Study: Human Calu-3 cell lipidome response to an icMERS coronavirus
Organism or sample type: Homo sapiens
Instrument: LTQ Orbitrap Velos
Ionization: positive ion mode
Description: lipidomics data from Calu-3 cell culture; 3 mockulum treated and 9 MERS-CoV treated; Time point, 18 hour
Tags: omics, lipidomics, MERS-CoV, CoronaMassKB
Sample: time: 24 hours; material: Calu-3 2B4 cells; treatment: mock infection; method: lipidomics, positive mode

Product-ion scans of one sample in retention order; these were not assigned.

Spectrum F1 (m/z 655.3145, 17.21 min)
[181.0259, 803],[227.0461, 248],[283.1091, 981],[313.1196, 2404],[369.1822, 4155],[487.1283, 1043],[543.1902, 9517],[599.2526, 10000],[655.3151, 3113]

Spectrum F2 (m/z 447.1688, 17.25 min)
[141.1056, 1952],[149.0087, 872],[259.0199, 732],[279.1656, 948],[289.2437, 1126],[335.1246, 10000],[391.1054, 7036],[429.2883, 2338],[430.3133, 991],[431.1992, 3406]

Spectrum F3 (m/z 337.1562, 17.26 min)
[95.0852, 623],[104.9371, 421],[109.1010, 778],[135.0804, 672],[193.8490, 502],[204.9756, 421],[273.1964, 447],[319.2097, 627],[319.2601, 946],[337.1549, 10000]

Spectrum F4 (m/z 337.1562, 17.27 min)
[163.1052, 847],[182.1786, 575],[193.1633, 1144],[211.1706, 754],[225.1739, 1046],[277.1737, 587],[279.2247, 685],[282.3443, 757],[292.8584, 1270],[319.3056, 10000]

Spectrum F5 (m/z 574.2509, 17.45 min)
[463.2837, 3289],[489.4956, 2086],[506.3877, 3540],[512.4163, 1718],[528.2469, 10000],[529.4192, 2208],[531.3258, 1155],[539.3889, 1147],[556.4503, 3621],[557.5410, 1573]

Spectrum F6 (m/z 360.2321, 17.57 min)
[169.1818, 2737],[209.0794, 1908],[230.0498, 2086],[297.2159, 3635],[304.2847, 1576],[314.2156, 3438],[315.3845, 4121],[325.3447, 1626],[342.2470, 10000],[343.2381, 3586]

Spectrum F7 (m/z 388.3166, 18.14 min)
[269.2147, 10000],[325.2766, 364],[328.3144, 423],[329.1036, 320],[336.3730, 316],[343.2366, 947],[352.2255, 298],[353.1956, 469],[370.3074, 1949],[371.3022, 2422]

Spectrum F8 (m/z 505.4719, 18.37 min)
[90.9837, 570],[128.9541, 1653],[143.8464, 500],[147.9333, 542],[183.8906, 590],[302.1049, 549],[334.8189, 573],[364.2923, 10000],[458.9184, 541],[465.5512, 564]

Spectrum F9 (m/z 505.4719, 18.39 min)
[222.1453, 442],[228.1793, 515],[261.1323, 3311],[278.3248, 3484],[363.4080, 1317],[364.3154, 10000],[445.2864, 487],[447.3654, 610],[487.4268, 4614],[488.4360, 3262]

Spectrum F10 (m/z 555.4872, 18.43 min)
[278.2313, 8735],[326.2839, 1873],[327.2148, 2327],[328.2840, 10000],[329.2598, 4084],[415.3391, 7534],[495.4867, 1622],[537.4417, 5103],[538.4324, 2417],[539.5920, 5562]

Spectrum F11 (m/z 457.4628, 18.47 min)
[128.9532, 2162],[154.8778, 591],[228.2323, 5176],[229.2355, 10000],[230.2378, 4575],[269.2348, 627],[305.1814, 564],[367.0794, 577],[372.1399, 2788],[375.8416, 716]

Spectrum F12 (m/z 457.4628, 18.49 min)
[228.1999, 4978],[229.1935, 10000],[230.1908, 5571]

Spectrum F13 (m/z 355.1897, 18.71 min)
[150.9815, 1844],[201.0446, 2544],[233.1932, 1572],[255.1714, 1544],[281.1613, 2595],[295.3422, 1570],[296.2731, 1786],[299.3092, 1958],[319.3358, 4197],[337.3855, 10000]

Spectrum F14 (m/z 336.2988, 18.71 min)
[107.8641, 5084],[108.9044, 10000],[116.9926, 4789],[123.1175, 4809],[226.7505, 5876],[238.1434, 5647],[270.9147, 4972],[318.2244, 4361]

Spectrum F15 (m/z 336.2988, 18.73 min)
[123.0745, 2896],[163.1300, 1968],[220.1005, 3291],[263.3219, 2032],[280.2274, 1810],[294.2998, 7202],[300.3404, 4153],[305.2494, 2747],[318.3722, 10000],[319.2460, 4294]

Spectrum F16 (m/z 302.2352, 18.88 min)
[149.0810, 641],[174.1324, 572],[180.0401, 797],[217.1235, 745],[218.0875, 963],[257.2942, 1257],[266.1595, 734],[267.2578, 1886],[284.3099, 1895],[285.2294, 10000]

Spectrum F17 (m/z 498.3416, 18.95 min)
[104.1067, 6108],[105.1100, 2114],[106.1105, 230],[184.0732, 9492],[185.0768, 3840],[186.0776, 2852],[260.1152, 215],[315.2805, 255],[480.3348, 2627],[498.3448, 10000]

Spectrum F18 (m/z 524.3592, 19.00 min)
[183.9838, 10000],[185.0693, 1852],[185.9783, 1241],[339.3638, 246],[506.4103, 4690]

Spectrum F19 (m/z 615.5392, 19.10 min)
[460.4178, 1024],[461.5044, 1476],[475.5182, 2964],[476.4767, 3376],[477.5734, 578],[501.7307, 676],[502.5211, 7920],[503.4991, 10000],[504.5256, 887],[598.5966, 767]

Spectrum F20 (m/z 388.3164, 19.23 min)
[206.9977, 940],[225.0835, 909],[268.2636, 1024],[269.2587, 737],[315.1655, 1052],[329.6996, 802],[330.3355, 970],[343.3104, 2217],[370.2824, 4141],[371.2002, 10000]

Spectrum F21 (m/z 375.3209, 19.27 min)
[125.0095, 2676],[142.0446, 3982],[154.9840, 2393],[171.0159, 1208],[172.0849, 10000],[173.1269, 1338],[188.0873, 7271],[216.1209, 3066],[217.1394, 2856],[357.3541, 2500]

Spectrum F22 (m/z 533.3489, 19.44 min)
[221.1015, 1409],[392.4737, 10000],[448.3627, 1473],[473.3704, 3303],[475.5197, 2842],[477.3678, 3616],[488.3863, 3577],[515.5452, 3960],[522.4989, 1737],[525.0082, 2053]

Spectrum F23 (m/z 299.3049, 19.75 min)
[144.0722, 1232],[148.1503, 465],[183.1695, 847],[189.2450, 451],[207.1222, 698],[211.2481, 1182],[239.2582, 342],[246.2954, 1242],[281.2751, 10000],[282.1873, 3157]

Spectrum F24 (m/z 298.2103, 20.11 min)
[123.0265, 364],[193.1809, 346],[220.1579, 480],[239.1752, 510],[245.0764, 333],[253.3031, 2355],[256.1796, 333],[263.2810, 1073],[280.2369, 10000],[281.2330, 3279]

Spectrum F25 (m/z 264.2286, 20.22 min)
[135.0274, 1532],[149.0314, 3726],[152.0376, 2754],[163.9627, 1527],[166.0997, 2642],[180.0668, 3262],[194.1165, 3413],[236.1904, 5415],[246.1958, 10000],[247.2613, 5596]

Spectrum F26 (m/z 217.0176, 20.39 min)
[107.0758, 652],[133.0876, 807],[149.0895, 1262],[155.1132, 2264],[157.0998, 8125],[160.1835, 1802],[173.1400, 5850],[175.1692, 2135],[199.1717, 10000],[200.0864, 1910]

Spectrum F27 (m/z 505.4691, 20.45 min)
[112.9364, 3907],[128.9531, 4956],[167.9790, 4908],[184.0732, 10000],[198.9746, 5704],[220.9570, 5809],[264.2298, 4321],[293.0962, 3050],[358.6938, 3168],[424.1404, 3533]

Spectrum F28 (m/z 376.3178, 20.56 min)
[302.3105, 1364],[316.2382, 10000],[321.0209, 2822],[331.2662, 1802],[340.3921, 953],[341.2061, 1467],[345.3038, 2308],[358.3481, 5527],[359.3535, 2632],[360.1247, 1896]

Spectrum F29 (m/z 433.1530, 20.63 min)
[171.0555, 734],[215.0491, 613],[222.9585, 369],[271.1768, 1072],[279.0799, 2158],[320.9910, 1633],[335.1407, 10000],[377.0785, 6567],[398.4373, 528],[416.4091, 1285]

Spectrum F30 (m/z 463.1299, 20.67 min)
[193.0371, 1039],[255.1698, 1390],[403.4335, 1975],[419.2475, 2057],[420.3538, 1969],[427.4149, 1046],[444.2653, 2167],[445.3989, 10000],[446.2069, 4355],[454.8737, 1049]

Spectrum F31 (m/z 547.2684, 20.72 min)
[220.9245, 1676],[462.2604, 2197],[471.3754, 1376],[487.3286, 3240],[490.4526, 1517],[491.2903, 10000],[511.5207, 1599],[528.5403, 1444],[529.4861, 8145],[530.3904, 6011]

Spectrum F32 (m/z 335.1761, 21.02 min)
[195.0924, 1029],[213.2200, 757],[215.1452, 1277],[223.0233, 2646],[235.2503, 1094],[243.2457, 3811],[271.2924, 2430],[279.1295, 10000],[299.2987, 1414],[317.2679, 5874]

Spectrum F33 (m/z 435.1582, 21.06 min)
[154.1826, 4294],[168.9681, 2212],[171.1060, 10000],[323.1140, 1818],[335.3301, 2209],[337.2383, 6885],[378.1431, 3284],[379.2144, 8545],[417.3752, 7349],[418.4534, 7246]

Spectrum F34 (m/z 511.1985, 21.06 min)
[104.1067, 567],[184.0733, 1050],[455.1354, 10000],[511.1980, 6191]

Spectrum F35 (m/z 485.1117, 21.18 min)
[104.0705, 7539],[105.1316, 3884],[242.2820, 8755],[243.2544, 10000],[244.2046, 2708],[351.2594, 1525],[395.4752, 1492],[421.4358, 1893],[466.4226, 3025],[467.4193, 8311]

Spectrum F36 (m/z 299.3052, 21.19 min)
[90.9718, 3471],[108.9003, 4057],[109.1019, 5179],[169.7906, 4275],[282.2778, 10000]

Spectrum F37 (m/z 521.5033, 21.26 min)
[184.0781, 358],[242.2190, 1536],[245.2158, 619],[263.2456, 1365],[280.2379, 10000],[464.2314, 235],[503.5215, 745],[504.4404, 684]

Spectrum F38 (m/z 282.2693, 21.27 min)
[165.0878, 202],[166.0690, 248],[245.1530, 316],[246.1948, 1028],[247.1764, 4094],[264.2506, 2037],[265.2005, 10000]

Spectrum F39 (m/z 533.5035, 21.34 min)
[237.2418, 348],[245.2278, 587],[254.2444, 6509],[263.1878, 2415],[280.2379, 10000],[433.2404, 409],[474.4427, 904],[515.4968, 1065],[516.6677, 737],[524.8193, 646]

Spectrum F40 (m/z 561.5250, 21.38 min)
[245.2333, 588],[246.2256, 954],[247.2449, 461],[263.2382, 1042],[264.2480, 1780],[265.2328, 809],[280.2772, 4839],[281.2671, 10000],[282.2670, 5137],[543.5398, 217]

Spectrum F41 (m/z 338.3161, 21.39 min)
[123.0219, 2119],[212.0269, 3896],[241.9673, 1632],[243.0960, 1852],[278.2572, 3130],[280.0425, 2153],[296.3507, 2781],[303.3190, 3972],[310.3436, 1577],[321.3771, 10000]

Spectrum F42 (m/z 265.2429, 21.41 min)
[110.0737, 994],[123.0896, 960],[124.0113, 933],[149.1502, 901],[150.0516, 933],[164.1073, 1026],[166.0948, 894],[245.2563, 1414],[246.2629, 6089],[247.2138, 10000]

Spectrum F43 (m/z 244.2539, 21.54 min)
[121.1061, 1467],[123.1293, 1575],[133.1041, 2520],[134.9857, 2434],[147.1309, 4355],[161.0867, 3889],[163.1409, 4512],[175.0060, 10000],[189.1686, 5449],[203.2468, 1456]

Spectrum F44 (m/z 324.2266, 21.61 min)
[170.1937, 1245],[223.1592, 1467],[226.2187, 1620],[254.2586, 2134],[264.2209, 1168],[278.2896, 1179],[282.3366, 2299],[289.2858, 1161],[306.2713, 10000],[307.2379, 4048]

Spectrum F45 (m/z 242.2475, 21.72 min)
[67.0716, 1388],[121.0980, 1133],[159.1651, 1733],[163.0521, 2260],[170.1489, 1617],[206.2515, 1094],[223.2310, 2896],[224.1716, 10000],[225.2291, 7764],[234.0901, 1821]

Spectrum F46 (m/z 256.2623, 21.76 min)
[83.1141, 297],[109.0130, 243],[156.0124, 224],[167.0676, 299],[214.0431, 225],[220.2448, 563],[221.2437, 2391],[238.2008, 2368],[239.2394, 10000],[240.2917, 468]

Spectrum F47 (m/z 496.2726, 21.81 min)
[184.0672, 2593],[217.0661, 3992],[302.2887, 3735],[433.3635, 314],[438.4505, 962],[451.4865, 1508],[461.3304, 349],[465.1238, 472],[478.4475, 10000],[488.0317, 1259]

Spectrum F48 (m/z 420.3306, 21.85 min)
[171.0577, 5459],[266.2610, 1919],[403.2743, 10000]

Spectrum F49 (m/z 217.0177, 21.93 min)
[85.0804, 1921],[119.1354, 6650],[130.0555, 761],[133.0725, 8208],[147.1481, 10000],[157.1119, 2239],[173.1443, 5830],[175.1962, 2942],[183.1475, 726],[199.1448, 2830]

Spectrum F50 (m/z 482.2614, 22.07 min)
[104.0150, 3208],[167.9601, 806],[184.0522, 470],[421.2978, 10000],[422.3766, 794],[437.4879, 342],[439.3604, 947],[463.3425, 313],[464.4556, 1971],[465.4347, 2612]

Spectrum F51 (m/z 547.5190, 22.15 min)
[245.1585, 792],[263.1867, 1399],[268.1900, 3628],[280.1819, 10000]

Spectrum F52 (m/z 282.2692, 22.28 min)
[143.0915, 206],[245.2995, 526],[246.2686, 914],[247.2782, 3572],[264.2899, 1876],[265.2715, 10000]

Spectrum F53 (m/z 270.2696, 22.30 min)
[137.1293, 200],[150.1131, 243],[164.1432, 208],[171.1336, 211],[233.1997, 493],[234.2308, 610],[235.2587, 5176],[252.2883, 1011],[253.2622, 10000]

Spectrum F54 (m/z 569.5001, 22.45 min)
[300.7256, 2302],[302.1944, 2644],[309.3081, 2268],[451.4067, 2338],[465.4012, 8828],[483.4370, 8784],[509.6228, 4375],[551.5585, 10000],[552.4863, 4277],[560.0729, 2206]

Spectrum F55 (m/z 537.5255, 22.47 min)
[234.2337, 460],[268.2059, 4856],[269.2037, 10000],[270.2195, 5752],[281.0950, 416],[479.5101, 604],[504.2020, 886],[519.5162, 1299],[520.2205, 1652],[521.2572, 701]

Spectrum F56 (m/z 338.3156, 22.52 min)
[176.1799, 1039],[189.1938, 1281],[193.1500, 1075],[198.0830, 844],[254.3087, 1062],[278.2760, 2275],[296.3304, 803],[302.3383, 1019],[320.3007, 10000],[321.3554, 5264]

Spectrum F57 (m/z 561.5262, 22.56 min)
[263.2545, 2571],[264.2693, 1930],[281.2993, 8105],[282.2582, 5566],[294.2521, 3030],[461.3623, 3777],[501.4655, 2045],[526.4807, 1642],[543.5334, 9058],[544.5532, 10000]

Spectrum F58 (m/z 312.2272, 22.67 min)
[124.0779, 2386],[214.2419, 1360],[233.2645, 1388],[252.1964, 2795],[253.1759, 2722],[258.2558, 1744],[270.1881, 5898],[277.1650, 1522],[281.3328, 2092],[295.2938, 10000]

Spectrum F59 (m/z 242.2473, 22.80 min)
[58.0898, 1602],[139.1708, 1350],[144.1785, 1505],[170.0752, 662],[173.2001, 1255],[182.1089, 3196],[190.0767, 842],[206.1806, 1696],[224.2256, 10000],[225.2776, 8784]

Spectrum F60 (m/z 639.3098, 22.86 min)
[337.0232, 314],[338.0265, 280],[393.0864, 466],[394.0897, 868],[395.0911, 664],[526.1838, 1493],[527.1857, 3069],[582.2454, 2378],[583.2480, 10000],[639.3114, 1406]
